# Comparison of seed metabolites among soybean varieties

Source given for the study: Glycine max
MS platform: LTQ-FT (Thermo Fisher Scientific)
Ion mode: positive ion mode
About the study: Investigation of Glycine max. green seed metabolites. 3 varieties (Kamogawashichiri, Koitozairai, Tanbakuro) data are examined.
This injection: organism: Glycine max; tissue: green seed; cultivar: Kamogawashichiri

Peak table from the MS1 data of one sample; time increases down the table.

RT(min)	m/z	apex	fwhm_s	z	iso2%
22.29	1146.755	1.3e3	36	-	-
22.34	609.159	1.9e3	13	-	-
22.34	1139.615	1.6e3	24	-	-
22.34	685.316	1.5e3	16	-	-
22.34	1121.735	1.4e3	24	-	-
22.34	609.119	1.3e3	32	-	-
22.38	626.172	5.5e3	13	-	-
22.38	1101.748	1.9e3	95	-	-
22.38	1123.708	1.5e3	45	-	-
22.38	810.393	1.4e3	32	-	-
22.38	1119.866	1.1e3	24	-	-
22.43	412.217	2.9e3	31	-	-
22.43	266.232	2.4e3	60	-	-
22.43	1101.576	1.2e3	62	-	-
22.43	609.171	1.2e3	21	-	-
22.43	811.376	1.0e3	73	-	-
22.47	435.129	6.3e3	13	-	-
22.47	748.264	5.1e3	13	-	-
22.47	555.207	4.7e3	11	-	-
22.47	1123.677	4.3e3	233	-	-
22.47	365.197	4.3e3	8	-	-
22.47	572.234	4.2e3	11	-	-
22.47	654.240	2.9e3	19	-	-
22.47	609.307	2.6e3	87	-	-
22.47	784.932	1.4e3	27	-	-
22.47	784.979	1.2e3	24	-	-
22.51	1139.654	6.3e3	91	-	-
22.51	365.195	1.8e3	13	-	-
22.51	266.227	1.0e3	24	-	-
22.51	405.198	1.0e3	11	-	-
22.51	1140.617	1.0e3	27	-	-
22.51	784.578	9.3e2	16	-	-
22.51	117.589	9.2e2	24	-	-
22.56	540.613	2.3e3	29	-	-
22.56	551.352	2.0e3	71	-	-
22.56	810.873	2.0e3	100	-	-
22.61	1107.559	6.0e3	11	-	-
22.61	773.949	2.1e3	14	-	-
22.61	1132.735	1.8e3	20	-	-
22.65	607.202	4.1e3	13	-	-
22.65	469.354	2.7e3	82	-	-
22.65	376.019	2.1e3	37	-	-
22.65	785.554	2.0e3	19	-	-
22.65	378.016	1.8e3	19	-	-
22.65	1141.659	1.8e3	76	-	-
22.65	811.924	1.5e3	15	-	-
22.65	784.513	1.5e3	26	-	-
22.65	609.229	1.4e3	65	-	-
22.65	810.895	1.4e3	24	-	-
22.65	1120.759	1.3e3	23	-	-
22.65	380.023	1.2e3	16	-	-
22.65	980.723	9.5e2	16	-	-
22.65	785.112	8.6e2	19	-	-
22.70	773.148	7.8e3	21	-	-
22.70	579.135	6.3e3	18	1	-
22.70	667.224	5.4e3	10	-	-
22.70	981.440	3.8e3	28	-	-
22.70	658.198	2.5e3	17	-	-
22.70	1119.554	1.7e3	23	-	-
22.70	625.178	1.4e3	16	-	-
22.70	784.534	1.3e3	19	-	-
22.70	784.999	1.0e3	16	-	-
22.70	1118.599	9.8e2	16	-	-
22.74	1118.814	2.4e3	77	-	-
22.74	1101.611	2.1e3	44	1	-
22.74	981.689	1.9e3	26	-	-
22.78	482.259	5.1e3	10	-	-
22.78	1118.689	3.8e3	74	1	-
22.78	1494.512	3.5e3	17	-	-
22.78	1103.705	3.2e3	393	-	-
22.78	376.024	2.5e3	229	-	-
22.78	773.953	2.2e3	32	-	-
22.82	415.087	7.8e3	12	-	-
22.82	1033.340	7.1e3	10	-	-
22.82	433.105	5.2e3	12	-	-
22.82	639.137	4.2e3	16	-	-
22.82	639.116	4.1e3	12	-	-
22.82	433.111	4.0e3	16	-	-
22.82	1079.444	3.9e3	12	-	-
22.82	975.517	3.5e3	12	-	-
22.82	391.284	3.2e3	34	-	-
22.82	378.025	3.0e3	324	-	-
22.82	224.186	2.1e3	60	-	-
22.82	1119.778	1.9e3	32	-	-
22.86	1294.335	7.8e3	10	1	-
22.86	379.038	4.5e3	256	-	-
22.90	639.175	4.8e3	14	1	-
22.90	235.178	2.6e3	69	-	-
22.90	657.124	2.5e3	12	-	-
22.90	266.233	2.3e3	14	-	-
22.90	1140.726	2.3e3	9	-	-
22.90	784.778	1.3e3	25	-	-
22.94	784.709	1.4e3	28	-	-
22.97	773.547	7.8e3	11	-	-
22.97	1101.535	1.4e3	43	-	-
23.01	1054.247	4.7e3	12	-	-
23.01	536.140	4.3e3	14	-	-
23.01	173.037	2.5e3	10	-	-
23.01	519.195	2.1e3	12	-	-
23.01	376.054	1.0e3	76	-	-
23.04	1037.115	6.4e3	12	1	-
23.04	1037.266	4.8e3	16	1	-
23.04	519.168	3.5e3	12	-	-
23.04	173.034	3.0e3	10	-	-
23.04	519.186	1.8e3	10	-	-
23.04	380.038	1.8e3	121	-	-
23.04	259.569	1.5e3	10	-	-
23.07	259.560	5.8e3	12	-	-
23.07	259.562	5.6e3	12	-	-
23.07	259.546	5.1e3	12	2	-
23.07	518.594	4.2e3	10	-	-
23.07	259.564	4.0e3	12	-	-
23.07	259.544	3.9e3	12	2	-
23.07	173.035	3.2e3	10	-	-
23.07	173.038	2.9e3	8	-	-
23.07	173.039	2.9e3	8	-	-
23.07	1101.787	2.1e3	37	-	-
23.07	249.206	1.7e3	19	-	-
23.10	519.047	3.9e3	12	-	-
23.10	519.038	3.6e3	12	-	-
23.10	173.035	3.5e3	16	-	-
23.10	259.548	3.3e3	16	-	-
23.10	259.566	2.5e3	12	-	-
23.10	1118.777	2.1e3	17	-	-
23.10	1037.340	2.0e3	8	-	-
23.14	609.119	4.1e3	12	-	-
23.14	1127.168	4.1e3	10	-	-
23.14	591.135	3.2e3	12	-	-
23.14	1128.314	2.8e3	10	-	-
23.14	1127.130	2.4e3	14	-	-
23.14	235.184	2.3e3	46	-	-
23.14	609.130	2.3e3	10	-	-
23.14	609.171	1.6e3	14	-	-
23.14	380.025	1.5e3	19	-	-
23.17	1127.388	3.5e3	16	-	-
23.17	626.147	2.3e3	12	-	-
23.25	462.227	7.4e3	19	-	-
23.32	1157.265	5.9e3	10	-	-
23.32	378.039	3.4e3	23	-	-
23.36	609.294	5.7e3	13	-	-
23.36	980.560	5.6e3	16	-	-
23.36	889.315	4.5e3	10	-	-
23.39	773.916	7.9e3	18	-	-
23.39	1111.433	7.7e3	12	-	-
23.39	403.087	7.7e3	12	-	-
23.39	966.558	7.5e3	14	-	-
23.39	179.875	7.4e3	18	-	-
23.39	774.175	7.3e3	10	-	-
23.39	888.950	7.0e3	16	-	-
23.39	773.689	6.5e3	16	-	-
23.39	1124.719	6.5e3	10	-	-
23.39	773.252	5.9e3	10	-	-
23.39	386.565	5.7e3	10	-	-
23.39	784.471	4.3e3	22	-	-
23.39	596.126	4.3e3	10	-	-
23.42	386.665	8.1e3	14	-	-
23.42	483.328	7.9e3	10	-	-
23.42	483.092	6.8e3	13	-	-
23.42	784.312	6.8e3	16	1	-
23.42	889.028	6.6e3	10	-	-
23.42	981.159	6.0e3	18	-	-
23.42	785.380	6.0e3	20	-	-
23.42	385.077	5.9e3	14	-	-
23.42	483.337	5.1e3	14	-	-
23.45	269.812	8.2e3	20	-	-
23.45	966.340	8.2e3	16	-	-
23.45	980.977	8.2e3	16	-	-
23.45	980.224	7.2e3	16	2	-
23.45	773.213	7.1e3	13	-	-
23.45	772.924	6.8e3	13	3	-
23.45	773.451	6.2e3	14	3	-
23.45	966.279	6.1e3	20	3	-
23.45	772.865	6.0e3	16	-	-
23.45	483.077	5.7e3	13	-	-
23.45	966.089	5.6e3	10	2	-
23.45	784.618	5.6e3	12	-	-
23.45	966.808	5.1e3	14	3	-
23.45	773.434	5.1e3	10	-	-
23.45	981.093	3.7e3	20	-	-
23.48	539.627	7.7e3	35	-	-
23.48	772.991	7.0e3	11	-	-
23.48	773.614	6.3e3	20	-	-
23.48	773.414	5.8e3	16	-	-
23.48	967.114	5.3e3	12	-	-
23.48	774.018	4.5e3	8	-	-
23.48	980.535	4.3e3	14	2	-
23.51	980.810	4.0e3	27	-	-
23.55	1081.321	5.0e3	8	-	-
23.55	1081.568	5.0e3	13	-	-
23.55	1081.821	3.1e3	8	-	-
23.58	876.392	8.1e3	8	-	-
23.58	1081.408	3.4e3	13	-	-
23.62	1095.489	6.0e3	8	-	-
23.62	957.227	5.9e3	11	-	-
23.65	521.111	4.1e3	9	-	-
23.69	966.729	4.1e3	15	-	-
23.76	269.811	6.5e3	17	-	-
23.76	359.748	6.2e3	21	-	-
23.76	1009.070	6.0e3	11	3	-
23.76	806.926	5.5e3	11	-	-
23.76	1008.500	5.1e3	9	-	-
23.76	1008.820	4.9e3	20	3	-
23.76	1008.528	4.5e3	17	-	-
23.76	1008.857	3.7e3	17	2	-
23.76	807.016	2.9e3	17	-	-
23.76	235.172	1.8e3	48	-	-
23.79	923.198	6.8e3	9	-	-
23.79	1009.752	4.9e3	17	-	-
23.79	623.788	3.7e3	9	-	-
23.79	1344.274	3.3e3	11	-	-
23.79	1008.323	2.4e3	11	-	-
23.83	1009.430	7.7e3	19	-	-
23.83	807.280	6.7e3	17	3	-
23.83	807.147	6.6e3	22	3	-
23.83	807.704	3.6e3	17	-	-
23.83	1009.568	3.3e3	18	-	-
23.83	806.882	2.7e3	18	-	-
23.83	504.356	2.5e3	18	-	-
23.83	773.438	1.4e3	15	-	-
23.87	1344.948	8.1e3	11	-	-
23.87	1345.279	6.4e3	15	-	-
23.87	807.081	5.5e3	22	-	-
23.87	1009.319	4.0e3	13	3	-
23.87	807.263	2.2e3	18	-	-
23.90	379.038	3.5e3	21	-	-
23.90	504.464	2.9e3	17	-	-
23.90	807.062	1.9e3	13	-	-
23.94	806.946	4.8e3	16	-	-
23.94	609.255	4.4e3	259	-	-
23.94	1010.004	2.8e3	20	-	-
23.97	945.571	4.8e3	12	-	-
24.01	1215.538	6.5e3	9	-	-
24.01	1118.633	1.5e3	48	-	-
24.06	391.285	2.4e3	33	-	-
24.06	966.718	1.5e3	17	-	-
24.09	379.039	3.2e3	81	-	-
24.09	378.016	2.3e3	24	-	-
24.13	1102.552	6.0e3	10	-	-
24.13	378.046	1.1e3	40	-	-
24.18	773.307	1.8e3	48	-	-
24.18	773.711	1.2e3	29	-	-
24.22	773.751	4.2e3	40	-	-
24.22	1250.629	2.7e3	15	-	-
24.22	677.289	2.4e3	10	-	-
24.22	773.109	1.4e3	22	-	-
24.22	966.749	1.2e3	24	-	-
24.27	376.019	2.4e3	71	-	-
24.27	304.634	1.8e3	14	-	-
24.27	773.174	1.7e3	24	-	-
24.27	1118.648	1.6e3	19	-	-
24.31	540.948	2.8e3	16	-	-
24.31	378.040	2.7e3	32	-	-
24.31	666.785	1.8e3	16	-	-
24.36	378.016	2.5e3	11	-	-
24.36	266.232	2.3e3	19	-	-
24.36	609.229	2.0e3	83	-	-
24.36	1101.531	1.9e3	16	-	-
24.40	594.278	5.2e3	11	-	-
24.40	645.314	2.9e3	19	-	-
24.40	610.260	1.4e3	155	-	-
24.40	811.465	9.8e2	24	-	-
24.49	1335.624	4.7e3	66	-	-
24.54	376.028	4.1e3	523	-	-
24.54	555.154	2.7e3	11	-	-
24.54	784.778	1.2e3	24	-	-
24.54	773.508	1.1e3	33	-	-
24.54	807.704	1.1e3	21	-	-
24.58	1249.625	3.8e3	11	1	-
24.58	537.105	1.6e3	11	-	-
24.58	811.375	1.5e3	124	-	-
24.58	537.145	1.4e3	11	-	-
24.58	554.129	1.3e3	11	-	-
24.63	378.041	3.0e3	43	-	-
24.63	810.393	1.6e3	38	-	-
24.63	966.625	9.3e2	22	-	-
24.68	1219.613	2.8e3	14	-	-
24.68	1305.616	2.0e3	26	-	-
24.72	695.219	7.4e3	8	-	-
24.72	625.299	1.9e3	17	-	-
24.72	519.113	1.9e3	16	-	-
24.72	810.326	1.4e3	55	-	-
24.77	405.197	1.1e3	16	-	-
24.77	610.233	1.1e3	36	-	-
24.85	1191.582	4.8e3	10	1	-
24.85	381.036	2.5e3	34	-	-
24.85	524.159	2.4e3	12	-	-
24.85	1494.512	1.9e3	23	-	-
24.89	1092.617	5.8e3	17	-	-
24.89	1185.537	3.9e3	15	-	-
24.89	945.507	3.4e3	7	-	-
24.89	545.763	2.8e3	15	-	-
24.89	507.096	2.1e3	9	-	-
24.89	1119.777	1.2e3	17	-	-
24.93	1249.625	2.6e3	9	1	-
24.97	505.134	6.5e3	12	1	-
24.97	378.016	2.8e3	39	-	-
24.97	377.045	1.1e3	31	-	-
25.01	610.297	8.4e2	16	-	-
25.05	1119.694	1.7e3	20	-	-
25.05	1101.826	8.6e2	21	-	-
25.10	773.548	3.7e3	53	-	-
25.10	645.284	3.0e3	8	-	-
25.10	810.851	1.2e3	32	-	-
25.10	188.018	9.3e2	14	-	-
25.15	966.434	4.5e3	23	-	-
25.15	1123.678	3.5e3	33	-	-
25.15	810.372	2.8e3	46	-	-
25.15	551.352	2.1e3	61	-	-
25.15	1123.709	9.9e2	11	-	-
25.19	1161.572	4.5e3	8	-	-
25.19	811.920	2.6e3	90	-	-
25.19	198.185	1.7e3	78	-	-
25.19	1141.659	1.1e3	21	-	-
25.24	609.295	3.7e3	69	-	-
25.24	378.015	2.1e3	19	-	-
25.24	810.895	1.4e3	74	-	-
25.24	625.291	1.2e3	26	-	-
25.24	1118.598	8.9e2	16	-	-
25.28	376.019	2.7e3	41	-	-
25.32	625.276	7.0e3	218	1	-
25.32	981.193	2.1e3	32	-	-
25.32	1104.711	1.8e3	19	-	-
25.32	304.641	1.7e3	187	-	-
25.36	376.048	1.8e3	78	-	-
25.36	810.392	1.4e3	24	-	-
25.36	188.017	1.1e3	29	-	-
25.41	1075.493	5.9e3	11	1	-
25.45	541.281	1.4e3	35	-	-
25.45	612.210	8.8e2	21	-	-
25.50	1177.567	5.8e3	24	1	-
25.50	625.297	5.4e3	13	-	-
25.50	773.949	2.4e3	24	-	-
25.50	1102.616	1.9e3	73	-	-
25.50	1177.623	1.2e3	16	-	-
25.50	773.370	9.2e2	26	-	-
25.54	959.523	3.0e3	19	-	-
25.54	266.232	2.3e3	55	-	-
25.54	810.828	1.3e3	165	-	-
25.54	198.185	1.2e3	24	-	-
25.59	1091.566	4.5e3	13	-	-
25.59	1395.516	3.4e3	16	1	-
25.59	236.184	2.2e3	46	-	-
25.59	1395.384	1.7e3	16	1	-
25.59	1396.730	1.6e3	19	-	-
25.59	698.342	1.6e3	30	-	-
25.59	1396.786	1.6e3	22	-	-
25.59	1108.529	1.4e3	24	-	-
25.63	1396.149	6.9e3	19	2	-
25.63	1404.664	2.6e3	16	-	-
25.63	289.092	2.4e3	22	-	-
25.63	698.294	1.9e3	27	2	-
25.63	1107.477	1.7e3	22	-	-
25.63	1101.578	1.3e3	14	-	-
25.63	975.388	9.6e2	16	-	-
25.68	1161.571	4.6e3	14	-	-
25.68	378.050	1.7e3	79	-	-
25.68	266.234	1.6e3	14	-	-
25.68	380.022	1.4e3	173	-	-
25.72	376.019	2.7e3	62	-	-
25.72	249.206	2.3e3	27	-	-
25.72	381.035	1.6e3	11	-	-
25.72	810.326	1.6e3	30	-	-
25.77	630.306	4.1e3	13	-	-
25.77	1103.672	1.2e3	16	-	-
25.81	1141.659	1.8e3	22	-	-
25.81	378.046	1.6e3	120	-	-
25.86	1075.572	6.5e3	14	1	-
25.86	810.896	1.8e3	54	-	-
25.90	1045.559	7.4e3	17	1	-
25.90	735.843	6.4e3	11	-	-
25.90	727.883	5.1e3	8	-	-
25.90	377.034	1.1e3	51	-	-
25.95	1379.652	4.5e3	16	1	-
25.95	379.039	3.9e3	137	-	-
26.00	1161.571	7.0e3	11	1	-
26.00	236.184	2.4e3	43	-	-
26.04	626.280	1.4e3	35	-	-
26.04	811.465	1.1e3	49	-	-
26.09	698.293	6.6e3	11	2	-
26.09	1396.517	3.5e3	8	-	-
26.13	1417.154	5.5e3	14	-	-
26.13	198.185	1.4e3	73	-	-
26.13	525.375	1.3e3	27	-	-
26.13	611.288	1.2e3	29	-	-
26.18	719.870	2.6e3	8	-	-
26.18	728.346	2.0e3	11	-	-
26.18	607.266	1.1e3	22	-	-
26.18	811.445	1.0e3	51	-	-
26.23	381.036	2.0e3	103	-	-
26.27	378.016	2.4e3	65	-	-
26.32	540.612	3.2e3	35	-	-
26.32	304.634	1.8e3	105	-	-
26.36	469.354	3.5e3	86	-	-
26.36	810.441	2.4e3	147	-	-
26.36	1101.785	2.2e3	265	-	-
26.36	522.356	2.0e3	97	-	-
26.36	377.044	1.1e3	27	-	-
26.36	610.233	8.6e2	19	-	-
26.36	811.329	8.1e2	22	-	-
26.40	1139.654	5.9e3	72	1	29
